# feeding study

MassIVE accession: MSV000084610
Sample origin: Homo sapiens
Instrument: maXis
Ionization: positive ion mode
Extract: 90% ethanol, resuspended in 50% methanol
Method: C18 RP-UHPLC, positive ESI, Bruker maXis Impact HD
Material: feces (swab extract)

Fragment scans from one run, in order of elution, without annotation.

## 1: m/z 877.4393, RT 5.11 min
| 877.438 | 100 |
| 629.288 | 66 |
| 631.305 | 50 |
| 487.337 | 36 |
| 630.295 | 33 |
| 567.293 | 24 |
| 632.304 | 18 |
| 752.353 | 18 |
| 488.339 | 13 |
| 753.361 | 13 |
| 755.379 | 13 |
| 754.367 | 12 |
| 587.281 | 11 |
| 301.151 | 11 |
| 568.296 | 10 |
| 303.166 | 9 |
| 180.100 | 9 |
| 591.308 | 8 |
| 464.212 | 7 |
| 756.362 | 7 |
| 508.241 | 6 |
| 507.234 | 6 |

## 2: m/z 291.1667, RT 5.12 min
| 166.084 | 100 |
| 119.085 | 18 |
| 123.078 | 13 |
| 109.099 | 12 |
| 157.101 | 10 |
| 121.063 | 9 |
| 145.102 | 8 |
| 151.110 | 8 |
| 167.088 | 8 |
| 81.068 | 8 |
| 93.072 | 8 |
| 97.064 | 7 |
| 131.084 | 6 |
| 137.095 | 6 |
| 157.014 | 5 |
| 109.065 | 5 |
| 163.107 | 5 |
| 175.110 | 5 |
| 122.100 | 5 |
| 79.053 | 5 |
| 138.089 | 5 |
| 133.100 | 5 |

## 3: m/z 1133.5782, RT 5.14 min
| 487.337 | 100 |
| 567.293 | 58 |
| 488.341 | 29 |
| 568.297 | 19 |
| 973.665 | 7 |
| 569.295 | 6 |
| 489.344 | 5 |
| 974.670 | 4 |

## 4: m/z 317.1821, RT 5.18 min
| 257.162 | 100 |
| 229.132 | 32 |
| 317.183 | 31 |
| 244.154 | 18 |
| 258.165 | 18 |
| 228.122 | 16 |
| 180.100 | 11 |
| 273.119 | 11 |
| 162.090 | 11 |
| 243.146 | 10 |
| 288.143 | 8 |
| 301.152 | 7 |
| 242.139 | 7 |
| 194.115 | 7 |
| 134.095 | 7 |
| 138.089 | 6 |
| 123.079 | 6 |
| 229.170 | 6 |
| 212.141 | 6 |
| 158.152 | 5 |
| 120.079 | 5 |
| 213.101 | 5 |

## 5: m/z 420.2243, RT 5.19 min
| 295.141 | 100 |
| 166.085 | 31 |
| 296.145 | 20 |
| 130.064 | 16 |
| 180.100 | 9 |

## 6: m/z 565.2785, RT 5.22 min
| 565.279 | 100 |
| 485.322 | 28 |
| 487.338 | 22 |
| 317.209 | 9 |
| 486.324 | 9 |
| 217.158 | 8 |
| 189.162 | 8 |
| 439.319 | 6 |
| 519.274 | 6 |
| 175.147 | 6 |
| 235.167 | 5 |
| 421.308 | 5 |
| 488.342 | 5 |
| 203.142 | 5 |
| 409.306 | 4 |
| 329.104 | 4 |
| 173.131 | 4 |
| 455.314 | 4 |
| 149.095 | 4 |
| 271.202 | 3 |
| 161.131 | 3 |
| 133.101 | 3 |

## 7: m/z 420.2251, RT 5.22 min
| 295.142 | 100 |
| 166.085 | 30 |
| 296.146 | 20 |
| 130.064 | 13 |
| 180.100 | 8 |

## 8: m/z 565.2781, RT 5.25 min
| 565.278 | 100 |
| 487.337 | 32 |
| 485.323 | 24 |
| 317.208 | 12 |
| 189.162 | 11 |
| 439.315 | 10 |
| 411.194 | 9 |
| 217.157 | 9 |
| 486.325 | 9 |
| 173.131 | 8 |
| 233.151 | 8 |
| 175.147 | 8 |
| 421.308 | 7 |
| 187.146 | 7 |
| 235.167 | 6 |
| 488.341 | 6 |
| 519.273 | 6 |
| 149.094 | 5 |
| 119.085 | 5 |
| 409.308 | 5 |
| 205.156 | 4 |
| 261.147 | 4 |

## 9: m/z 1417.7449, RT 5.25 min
| 357.276 | 100 |
| 358.279 | 26 |
| 375.286 | 24 |
| 767.575 | 7 |
| 376.290 | 6 |
| 339.265 | 5 |
| 865.538 | 4 |
| 847.528 | 4 |

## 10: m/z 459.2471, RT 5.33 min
| 162.110 | 100 |
| 400.175 | 12 |
| 163.114 | 10 |
| 298.144 | 10 |
| 166.085 | 5 |
| 193.120 | 5 |
| 123.079 | 5 |
| 180.100 | 5 |
| 103.038 | 4 |

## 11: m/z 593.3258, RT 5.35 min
| 180.100 | 100 |
| 303.167 | 57 |
| 343.161 | 18 |
| 344.168 | 14 |
| 181.103 | 13 |
| 468.243 | 13 |
| 304.170 | 11 |
| 124.074 | 7 |

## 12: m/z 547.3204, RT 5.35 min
| 180.100 | 100 |
| 303.167 | 27 |
| 257.162 | 19 |
| 297.157 | 16 |
| 422.238 | 14 |
| 181.103 | 13 |
| 134.094 | 11 |
| 298.163 | 10 |
| 124.074 | 8 |
| 304.170 | 5 |
| 243.146 | 5 |
| 423.240 | 4 |
| 258.163 | 4 |

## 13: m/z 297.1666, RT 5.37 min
| 166.084 | 100 |
| 131.071 | 97 |
| 180.100 | 67 |
| 154.074 | 40 |
| 125.082 | 27 |
| 126.089 | 24 |
| 271.141 | 20 |
| 164.068 | 19 |
| 110.058 | 19 |
| 124.073 | 17 |
| 136.074 | 15 |
| 140.076 | 13 |
| 120.079 | 12 |
| 179.092 | 11 |
| 132.078 | 11 |
| 167.088 | 9 |
| 285.158 | 8 |
| 138.089 | 8 |
| 106.064 | 7 |
| 211.120 | 7 |
| 121.087 | 6 |
| 181.102 | 5 |

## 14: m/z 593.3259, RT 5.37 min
| 180.100 | 100 |
| 303.167 | 54 |
| 343.161 | 22 |
| 181.103 | 17 |
| 344.168 | 16 |
| 304.170 | 11 |
| 124.074 | 10 |
| 468.244 | 10 |

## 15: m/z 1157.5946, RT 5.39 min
| 303.167 | 100 |
| 593.325 | 30 |
| 304.170 | 18 |
| 468.244 | 17 |
| 594.329 | 12 |
| 180.100 | 10 |
| 469.245 | 5 |

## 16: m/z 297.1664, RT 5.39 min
| 166.084 | 100 |
| 131.071 | 96 |
| 180.099 | 62 |
| 154.074 | 38 |
| 125.082 | 25 |
| 271.141 | 23 |
| 126.089 | 22 |
| 110.058 | 19 |
| 124.073 | 17 |
| 164.069 | 14 |
| 179.092 | 13 |
| 136.074 | 13 |
| 120.078 | 12 |
| 167.087 | 11 |
| 132.079 | 11 |
| 138.090 | 10 |
| 285.156 | 8 |
| 140.076 | 8 |
| 106.063 | 7 |
| 211.120 | 5 |
| 134.096 | 5 |
| 162.089 | 4 |

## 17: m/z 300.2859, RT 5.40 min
| 180.099 | 100 |
| 166.084 | 50 |
| 131.071 | 36 |
| 124.073 | 33 |
| 135.114 | 21 |
| 121.097 | 20 |
| 167.088 | 20 |
| 126.088 | 17 |
| 181.103 | 16 |
| 125.080 | 15 |
| 120.079 | 14 |
| 97.063 | 14 |
| 154.074 | 14 |
| 132.076 | 13 |
| 110.059 | 13 |
| 107.084 | 13 |
| 149.130 | 12 |
| 83.084 | 12 |
| 95.084 | 12 |
| 97.100 | 11 |
| 136.073 | 10 |
| 138.090 | 10 |

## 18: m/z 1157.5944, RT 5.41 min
| 303.166 | 100 |
| 593.324 | 33 |
| 468.243 | 20 |
| 304.169 | 20 |
| 180.100 | 13 |
| 594.327 | 12 |
| 615.306 | 6 |
| 469.246 | 6 |

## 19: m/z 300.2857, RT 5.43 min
| 180.100 | 100 |
| 166.084 | 61 |
| 131.071 | 48 |
| 124.073 | 33 |
| 167.088 | 28 |
| 120.078 | 24 |
| 125.081 | 22 |
| 126.088 | 20 |
| 110.058 | 19 |
| 181.102 | 18 |
| 135.115 | 15 |
| 138.089 | 14 |
| 95.084 | 13 |
| 121.089 | 12 |
| 97.099 | 12 |
| 107.083 | 12 |
| 136.073 | 11 |
| 271.139 | 10 |
| 154.074 | 10 |
| 149.130 | 10 |
| 106.063 | 10 |
| 93.068 | 8 |

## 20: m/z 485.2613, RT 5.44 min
| 162.110 | 100 |
| 426.188 | 11 |
| 163.113 | 10 |

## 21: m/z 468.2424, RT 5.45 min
| 343.161 | 100 |
| 344.168 | 83 |
| 164.068 | 49 |
| 180.099 | 25 |
| 345.169 | 14 |
| 468.246 | 12 |
| 285.155 | 9 |
| 136.075 | 8 |
| 301.153 | 8 |
| 165.075 | 8 |
| 255.207 | 8 |
| 166.084 | 7 |
| 209.077 | 7 |
| 133.098 | 7 |
| 121.060 | 6 |
| 149.131 | 6 |
| 124.076 | 5 |
| 205.081 | 5 |
| 121.100 | 5 |
| 123.077 | 5 |
| 137.056 | 5 |
| 153.090 | 5 |

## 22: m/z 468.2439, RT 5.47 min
| 344.166 | 100 |
| 343.162 | 100 |
| 301.152 | 49 |
| 164.068 | 42 |
| 180.101 | 38 |
| 166.083 | 30 |
| 123.080 | 23 |
| 159.114 | 23 |
| 237.109 | 22 |
| 121.100 | 19 |
| 145.099 | 19 |
| 355.258 | 18 |
| 121.062 | 18 |
| 177.088 | 18 |
| 123.041 | 18 |
| 113.056 | 17 |
| 137.056 | 17 |
| 95.083 | 17 |
| 119.084 | 16 |
| 133.099 | 15 |
| 179.102 | 15 |
| 345.152 | 15 |

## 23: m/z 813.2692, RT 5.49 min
| 689.194 | 100 |
| 690.191 | 60 |
| 688.187 | 53 |
| 691.194 | 51 |
| 692.197 | 13 |
| 813.267 | 12 |
| 525.126 | 8 |
| 303.166 | 8 |
| 674.176 | 7 |
| 123.039 | 7 |
| 676.177 | 7 |
| 180.100 | 6 |
| 209.076 | 6 |
| 591.308 | 5 |
| 283.111 | 5 |
| 343.164 | 4 |
| 301.153 | 4 |
| 675.174 | 4 |

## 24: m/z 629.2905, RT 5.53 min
| 629.290 | 100 |
| 341.146 | 34 |
| 299.136 | 19 |
| 297.157 | 14 |
| 343.163 | 10 |
| 497.248 | 9 |
| 345.142 | 9 |
| 301.151 | 7 |
| 585.300 | 6 |
| 569.268 | 6 |
| 342.147 | 6 |
| 567.290 | 6 |
| 166.084 | 5 |
| 123.040 | 5 |
| 300.141 | 5 |
| 556.261 | 4 |
| 587.278 | 4 |
| 237.107 | 4 |
| 325.155 | 4 |
| 181.081 | 4 |
| 498.254 | 4 |
| 287.137 | 3 |

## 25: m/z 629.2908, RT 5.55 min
| 629.292 | 100 |
| 341.147 | 52 |
| 343.162 | 20 |
| 181.082 | 18 |
| 299.137 | 18 |
| 180.098 | 15 |
| 166.085 | 14 |
| 237.108 | 13 |
| 123.040 | 13 |
| 497.241 | 13 |
| 301.152 | 12 |
| 345.142 | 11 |
| 342.151 | 11 |
| 209.075 | 11 |
| 297.157 | 10 |
| 195.096 | 10 |
| 329.153 | 9 |
| 253.135 | 9 |
| 123.080 | 9 |
| 585.307 | 8 |
| 255.116 | 8 |
| 197.076 | 8 |

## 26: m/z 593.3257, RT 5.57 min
| 343.162 | 100 |
| 180.100 | 89 |
| 303.166 | 53 |
| 344.166 | 29 |
| 591.310 | 19 |
| 304.170 | 13 |
| 181.103 | 12 |
| 468.244 | 10 |
| 466.226 | 9 |
| 530.248 | 7 |
| 467.237 | 7 |
| 591.401 | 7 |
| 166.084 | 7 |
| 301.150 | 6 |
| 124.076 | 6 |
| 465.215 | 5 |
| 123.078 | 5 |
| 97.064 | 5 |
| 123.043 | 4 |

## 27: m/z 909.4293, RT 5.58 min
| 784.346 | 100 |
| 766.334 | 79 |
| 466.229 | 57 |
| 891.421 | 52 |
| 785.345 | 46 |
| 767.338 | 46 |
| 593.251 | 44 |
| 909.436 | 34 |
| 892.416 | 29 |
| 409.229 | 28 |
| 786.350 | 23 |
| 592.246 | 18 |
| 180.098 | 18 |
| 303.167 | 17 |
| 873.405 | 15 |
| 464.213 | 15 |
| 603.278 | 15 |
| 768.343 | 14 |
| 467.234 | 14 |
| 501.318 | 14 |
| 748.327 | 14 |
| 181.081 | 13 |

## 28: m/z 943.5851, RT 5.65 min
| 551.299 | 100 |
| 552.302 | 36 |
| 373.271 | 14 |
| 453.332 | 12 |
| 553.302 | 12 |
| 391.281 | 9 |
| 355.261 | 7 |
| 471.342 | 7 |

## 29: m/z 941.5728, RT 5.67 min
| 551.300 | 100 |
| 552.303 | 33 |
| 373.271 | 18 |
| 453.333 | 15 |
| 391.281 | 10 |
| 355.261 | 10 |
| 553.302 | 10 |
| 471.344 | 8 |
| 309.256 | 5 |
| 454.336 | 5 |
| 374.275 | 5 |

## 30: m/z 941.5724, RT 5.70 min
| 551.299 | 100 |
| 552.302 | 34 |
| 373.271 | 17 |
| 453.333 | 14 |
| 553.302 | 10 |
| 355.261 | 10 |
| 391.282 | 10 |
| 471.343 | 8 |
| 309.256 | 5 |
| 454.336 | 5 |
| 374.275 | 5 |
